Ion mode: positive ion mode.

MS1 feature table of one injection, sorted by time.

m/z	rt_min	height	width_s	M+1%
385.295	15.57	1.6e1	6	-
636.634	15.58	4.5e1	8	-
581.591	15.58	3.6e1	8	-
546.502	15.58	3.1e1	16	-
520.488	15.58	2.7e1	4	-
579.562	15.58	2.7e1	3	-
577.569	15.58	2.4e1	4	-
673.659	15.58	1.5e1	6	-
102.131	15.58	1.3e1	5	-
964.604	15.58	1.2e1	8	-
596.612	15.59	4.0e1	3	-
648.638	15.59	3.8e1	8	-
556.585	15.59	2.3e1	16	-
523.512	15.59	2.2e1	8	-
555.583	15.59	1.7e1	7	-
535.498	15.59	1.6e1	6	-
554.568	15.59	5.1e1	5	-
636.651	15.59	4.7e1	4	-
582.593	15.59	4.1e1	4	-
539.543	15.59	2.8e1	12	-
635.626	15.59	2.6e1	8	-
550.546	15.60	4.8e1	4	-
245.889	15.60	4.1e1	4	-
605.589	15.60	3.2e1	8	-
553.552	15.60	2.6e1	7	-
537.530	15.60	2.4e1	4	-
927.260	15.60	2.4e1	4	-
525.534	15.60	1.9e1	4	-
594.598	15.61	5.4e1	5	-
186.980	15.61	3.9e1	4	-
561.513	15.61	2.0e1	7	-
541.568	15.61	1.8e1	4	-
286.916	15.61	1.6e1	6	-
183.965	15.61	1.1e1	6	-
624.643	15.62	4.0e1	11	-
674.649	15.62	3.0e1	8	-
595.585	15.62	2.8e1	4	-
482.462	15.62	2.7e1	6	-
963.612	15.62	2.6e1	11	-
101.013	15.62	2.5e1	9	-
673.643	15.62	1.7e1	6	-
562.540	15.63	5.2e1	24	-
658.625	15.63	3.4e1	10	-
453.793	15.63	2.8e1	8	-
572.525	15.63	2.6e1	5	-
528.540	15.63	2.2e1	6	-
618.440	15.63	1.3e1	4	-
136.025	15.63	1.2e1	6	-
648.653	15.64	4.6e1	7	-
574.549	15.64	3.7e1	4	-
510.512	15.64	3.6e1	7	-
114.017	15.64	1.8e1	13	-
110.020	15.64	1.8e1	6	-
669.621	15.64	1.6e1	7	-
576.558	15.64	5.1e1	9	-
512.520	15.64	4.9e1	18	-
646.633	15.64	4.1e1	11	-
165.993	15.64	3.5e1	10	-
577.565	15.64	3.2e1	6	-
692.707	15.64	2.5e1	3	-
698.688	15.64	1.4e1	3	-
543.474	15.64	1.2e1	5	-
489.347	15.64	1.1e1	5	-
604.589	15.65	4.7e1	7	-
560.521	15.65	4.0e1	16	-
593.582	15.65	4.0e1	12	-
616.586	15.65	3.5e1	7	-
614.577	15.65	3.4e1	5	-
142.992	15.65	3.4e1	8	-
413.270	15.65	1.6e1	6	-
256.916	15.65	1.2e1	4	-
730.712	15.65	1.0e1	6	-
603.572	15.66	2.8e1	7	-
484.413	15.66	2.8e1	4	-
637.649	15.66	2.8e1	7	-
470.474	15.66	2.0e1	5	-
371.274	15.66	1.5e1	4	-
598.513	15.66	1.4e1	8	-
618.598	15.67	5.1e1	17	-
602.579	15.67	4.5e1	5	-
586.535	15.67	3.2e1	11	-
527.530	15.67	1.8e1	5	-
540.553	15.68	4.6e1	20	-
551.536	15.68	3.9e1	9	-
284.920	15.68	3.3e1	11	-
537.522	15.68	2.9e1	11	-
575.534	15.68	2.9e1	11	-
688.687	15.68	2.8e1	3	-
647.626	15.68	2.6e1	9	-
138.980	15.68	2.2e1	7	-
103.962	15.68	1.7e1	4	-
530.469	15.68	1.5e1	7	-
928.265	15.68	1.5e1	3	-
102.129	15.68	1.3e1	3	-
726.687	15.68	1.1e1	3	-
619.440	15.68	1.1e1	5	-
526.533	15.69	3.8e1	12	-
642.602	15.69	2.9e1	12	-
663.669	15.69	2.2e1	10	-
422.302	15.69	2.0e1	5	-
728.692	15.69	1.2e1	4	-
632.611	15.70	4.3e1	11	-
506.474	15.70	2.3e1	17	-
681.694	15.70	1.6e1	4	-
167.991	15.70	1.3e1	8	-
429.325	15.70	1.1e1	4	-
453.784	15.70	2.3e1	7	-
906.567	15.70	2.2e1	6	-
124.091	15.70	1.0e1	4	-
140.997	15.71	4.8e1	11	-
534.514	15.71	3.7e1	2	-
649.652	15.71	3.2e1	10	-
660.642	15.71	3.1e1	7	-
656.607	15.71	3.1e1	3	-
525.527	15.71	2.7e1	9	-
391.283	15.71	1.5e1	4	-
149.028	15.71	1.2e1	5	-
763.452	15.72	3.0e1	4	-
671.634	15.72	1.6e1	5	-
545.492	15.72	1.2e1	3	-
687.668	15.72	1.1e1	4	-
955.571	15.72	1.0e1	9	-
934.646	15.73	4.9e1	8	-
509.355	15.73	3.0e1	6	-
609.618	15.73	2.9e1	7	-
486.763	15.73	2.6e1	3	-
573.508	15.73	2.3e1	5	-
714.684	15.73	2.1e1	6	-
513.522	15.73	1.9e1	7	-
597.614	15.73	1.8e1	6	-
764.474	15.73	1.6e1	4	-
912.532	15.73	1.1e1	3	-
648.641	15.74	4.9e1	6	-
567.579	15.74	2.7e1	6	-
963.626	15.74	1.9e1	4	-
487.765	15.74	1.4e1	5	-
424.357	15.74	1.4e1	6	-
744.728	15.74	1.3e1	5	-
524.518	15.75	4.7e1	37	-
652.668	15.75	3.5e1	4	-
690.690	15.75	3.0e1	5	-
663.663	15.75	2.5e1	3	-
533.473	15.75	2.0e1	4	-
480.462	15.75	1.9e1	4	-
765.493	15.75	1.6e1	5	-
556.470	15.75	1.5e1	4	-
679.675	15.75	1.3e1	5	-
574.536	15.75	4.7e1	19	-
486.266	15.75	4.2e1	7	-
619.605	15.75	3.0e1	7	-
704.717	15.75	2.3e1	6	-
633.609	15.75	2.3e1	3	-
492.449	15.75	1.3e1	4	-
735.576	15.75	1.1e1	3	-
623.627	15.76	3.7e1	5	-
526.540	15.76	3.2e1	7	-
715.208	15.76	2.1e1	5	-
905.519	15.76	2.1e1	5	-
701.657	15.76	1.8e1	6	-
609.392	15.76	1.2e1	3	-
110.020	15.76	1.0e1	7	-
670.637	15.77	2.0e1	7	-
637.403	15.77	1.9e1	2	-
684.636	15.78	2.2e1	8	-
703.694	15.78	1.8e1	5	-
664.674	15.79	4.2e1	14	-
486.260	15.79	3.4e1	6	-
245.886	15.79	2.8e1	4	-
555.582	15.79	2.3e1	8	-
665.687	15.79	2.2e1	5	-
698.661	15.79	2.0e1	6	-
582.602	15.80	4.7e1	11	-
635.621	15.80	3.8e1	4	-
953.567	15.80	3.0e1	9	-
357.265	15.80	2.8e1	10	-
354.201	15.80	2.7e1	4	-
511.514	15.80	2.2e1	4	-
559.510	15.80	1.7e1	3	-
527.550	15.80	1.5e1	4	-
696.648	15.80	1.5e1	4	-
596.612	15.81	5.1e1	16	-
540.560	15.81	4.5e1	5	-
702.708	15.81	2.6e1	4	-
688.671	15.81	2.4e1	4	-
865.474	15.81	2.0e1	9	-
487.280	15.81	1.9e1	4	-
633.459	15.81	1.3e1	5	-
182.971	15.81	4.5e1	4	-
593.573	15.81	4.0e1	4	-
549.511	15.81	3.4e1	5	-
642.593	15.81	3.3e1	3	-
145.963	15.81	2.9e1	6	-
542.561	15.81	2.5e1	11	-
561.523	15.81	2.5e1	7	-
625.639	15.81	2.2e1	5	-
492.470	15.81	2.1e1	2	-
112.087	15.81	2.1e1	17	-
477.422	15.81	9.7e0	5	-
185.999	15.81	9.1e0	4	-
630.601	15.82	4.1e1	6	-
658.631	15.82	3.7e1	9	-
666.700	15.82	3.5e1	4	-
520.484	15.82	2.7e1	4	-
142.993	15.82	2.2e1	10	-
567.572	15.83	3.8e1	21	-
595.603	15.83	3.5e1	3	-
704.719	15.83	2.2e1	4	-
341.269	15.83	1.7e1	8	-
650.661	15.84	4.8e1	13	-
628.579	15.84	3.7e1	7	-
600.553	15.84	3.2e1	6	-
565.568	15.84	3.2e1	6	-
541.562	15.84	2.2e1	4	-
136.022	15.84	1.4e1	6	-
490.432	15.84	1.4e1	7	-
639.559	15.84	1.3e1	6	-
624.645	15.85	5.1e1	5	-
646.628	15.85	4.8e1	17	-
536.519	15.85	4.6e1	6	-
672.634	15.85	3.9e1	6	-
664.663	15.85	3.8e1	5	-
186.985	15.85	3.0e1	5	-
647.619	15.85	2.8e1	6	-
546.513	15.85	2.5e1	5	-
643.603	15.85	2.3e1	3	-
746.754	15.85	1.5e1	6	-
691.713	15.85	1.4e1	4	-
685.648	15.85	1.4e1	5	-
582.591	15.86	5.0e1	5	-
569.585	15.86	3.1e1	4	-
575.533	15.86	2.9e1	5	-
245.885	15.86	2.7e1	7	-
689.680	15.86	1.9e1	4	-
697.666	15.86	1.9e1	6	-
470.474	15.86	1.7e1	4	-
804.555	15.86	1.2e1	4	-
144.988	15.86	5.5e1	5	-
674.655	15.86	3.9e1	11	-
644.612	15.86	3.6e1	12	-
626.573	15.86	2.6e1	5	-
532.477	15.86	2.4e1	6	-
424.366	15.86	1.5e1	10	-
674.663	15.87	4.0e1	9	-
732.715	15.87	2.0e1	4	-
165.995	15.87	2.0e1	8	-
496.484	15.88	3.6e1	10	-
628.586	15.88	3.0e1	6	-
498.509	15.88	2.9e1	18	-
645.600	15.88	2.4e1	5	-
556.595	15.88	2.3e1	7	-
443.330	15.88	1.7e1	4	-
799.527	15.88	1.4e1	8	-
556.447	15.88	1.4e1	5	-
524.526	15.89	4.9e1	12	-
649.634	15.89	3.5e1	4	-
652.678	15.89	2.9e1	11	-
677.681	15.89	2.8e1	6	-
705.698	15.89	2.4e1	4	-
413.280	15.89	2.3e1	4	-
509.494	15.89	2.2e1	7	-
612.654	15.89	1.6e1	5	-
487.387	15.89	1.4e1	4	-
722.728	15.89	1.4e1	4	-
740.706	15.89	1.2e1	4	-
582.608	15.90	4.4e1	4	-
605.586	15.90	4.0e1	16	-
551.537	15.90	3.5e1	7	-
553.561	15.90	3.2e1	5	-
663.656	15.90	2.7e1	6	-
637.641	15.91	3.5e1	9	-
549.521	15.91	3.3e1	21	-
647.633	15.91	3.2e1	11	-
575.542	15.91	2.5e1	4	-
535.505	15.91	2.4e1	10	-
663.470	15.91	2.4e1	5	-
724.683	15.91	2.3e1	6	-
445.318	15.91	1.7e1	5	-
149.026	15.91	1.5e1	4	-
105.958	15.91	1.3e1	7	-
336.326	15.91	1.2e1	8	-
141.987	15.92	5.3e1	9	-
617.579	15.92	2.6e1	11	-
670.637	15.92	2.5e1	4	-
599.525	15.92	1.8e1	4	-
575.416	15.92	1.7e1	4	-
585.510	15.92	1.1e1	6	-
140.999	15.92	4.4e1	5	-
633.619	15.92	3.6e1	4	-
532.481	15.92	2.3e1	3	-
583.608	15.92	2.3e1	9	-
391.295	15.92	1.7e1	6	-
102.129	15.92	1.5e1	9	-
110.021	15.92	1.0e1	4	-
662.665	15.93	4.3e1	5	-
658.640	15.93	3.4e1	6	-
597.613	15.93	3.0e1	6	-
525.526	15.93	2.9e1	10	-
542.563	15.93	2.7e1	3	-
587.531	15.93	2.6e1	4	-
927.252	15.93	2.4e1	12	-
732.742	15.93	1.6e1	3	-
545.475	15.93	1.4e1	3	-
114.018	15.93	1.1e1	13	-
576.555	15.94	5.5e1	7	-
536.521	15.94	5.3e1	42	48
140.998	15.94	5.2e1	13	-
642.595	15.94	3.8e1	12	-
619.594	15.94	3.5e1	9	-
570.489	15.94	3.0e1	8	-
401.288	15.94	2.4e1	12	-
714.692	15.94	2.0e1	6	-
577.553	15.95	3.6e1	20	-
539.536	15.95	3.5e1	8	-
651.655	15.95	2.7e1	5	-
579.574	15.96	4.3e1	7	-
510.507	15.96	3.8e1	11	-
623.633	15.96	3.5e1	17	-
690.690	15.96	3.0e1	9	-
284.917	15.96	2.5e1	4	-
441.338	15.96	1.9e1	3	-
245.888	15.96	1.7e1	8	-
585.502	15.96	1.7e1	3	-
749.538	15.96	1.3e1	6	-
662.656	15.97	5.2e1	31	-
551.530	15.97	4.1e1	4	-
647.625	15.97	3.4e1	3	-
688.672	15.97	3.3e1	8	-
528.547	15.97	2.7e1	3	-
661.647	15.97	2.7e1	8	-
407.337	15.97	2.5e1	12	-
586.550	15.97	2.5e1	5	-
186.987	15.97	2.3e1	4	-
715.204	15.97	2.2e1	7	-
101.508	15.97	1.6e1	8	-
713.673	15.97	1.4e1	7	-
548.513	15.97	4.3e1	5	-
596.628	15.97	4.1e1	5	-
182.970	15.97	3.5e1	5	-
637.650	15.97	3.3e1	3	-
700.665	15.97	3.1e1	8	-
611.627	15.97	2.8e1	4	-
584.622	15.97	2.3e1	5	-
518.481	15.97	1.8e1	6	-
928.252	15.97	1.7e1	8	-
484.499	15.97	1.5e1	4	-
505.452	15.97	1.2e1	6	-
526.539	15.98	4.2e1	9	-
182.966	15.98	3.0e1	4	-
706.725	15.98	3.0e1	5	-
673.643	15.98	2.2e1	7	-
165.995	15.98	2.0e1	4	-
480.453	15.98	1.6e1	5	-
709.685	15.98	1.4e1	5	-
707.744	15.98	1.3e1	4	-
691.690	15.99	2.1e1	6	-
492.449	15.99	2.1e1	5	-
138.981	15.99	1.4e1	3	-
410.359	15.99	1.1e1	6	-
665.440	15.99	1.0e1	5	-
524.526	16.00	4.6e1	7	-
782.586	16.00	4.1e1	3	-
600.545	16.00	3.6e1	9	-
555.572	16.00	2.9e1	13	-
645.611	16.00	2.7e1	4	-
680.691	16.00	2.7e1	3	-
629.580	16.00	2.5e1	6	-
520.493	16.00	2.5e1	8	-
698.670	16.00	2.5e1	4	-
525.523	16.00	2.4e1	4	-
250.188	16.00	1.8e1	4	-
600.420	16.00	1.8e1	3	-
639.549	16.00	1.1e1	3	-
610.624	16.01	5.2e1	7	-
143.965	16.01	4.9e1	13	-
609.619	16.01	4.3e1	10	-
938.593	16.01	3.5e1	21	-
535.496	16.01	2.2e1	4	-
470.481	16.01	1.5e1	4	-
804.558	16.01	1.2e1	4	-
676.673	16.02	4.2e1	13	-
581.584	16.02	4.2e1	18	-
589.551	16.02	3.2e1	8	-
689.678	16.02	2.3e1	3	-
544.487	16.02	2.0e1	10	-
716.201	16.02	1.1e1	5	-
635.634	16.02	4.6e1	3	-
670.635	16.02	3.1e1	4	-
570.577	16.02	2.8e1	5	-
714.482	16.02	2.1e1	5	-
663.475	16.02	2.0e1	4	-
573.511	16.02	1.9e1	4	-
519.457	16.02	1.8e1	4	-
217.110	16.02	1.7e1	5	-
105.955	16.02	1.5e1	9	-
713.658	16.02	1.2e1	6	-
115.970	16.02	1.1e1	9	-
610.633	16.03	5.1e1	12	-
660.647	16.03	4.9e1	13	-
649.648	16.03	3.6e1	10	-
565.555	16.03	3.3e1	5	-
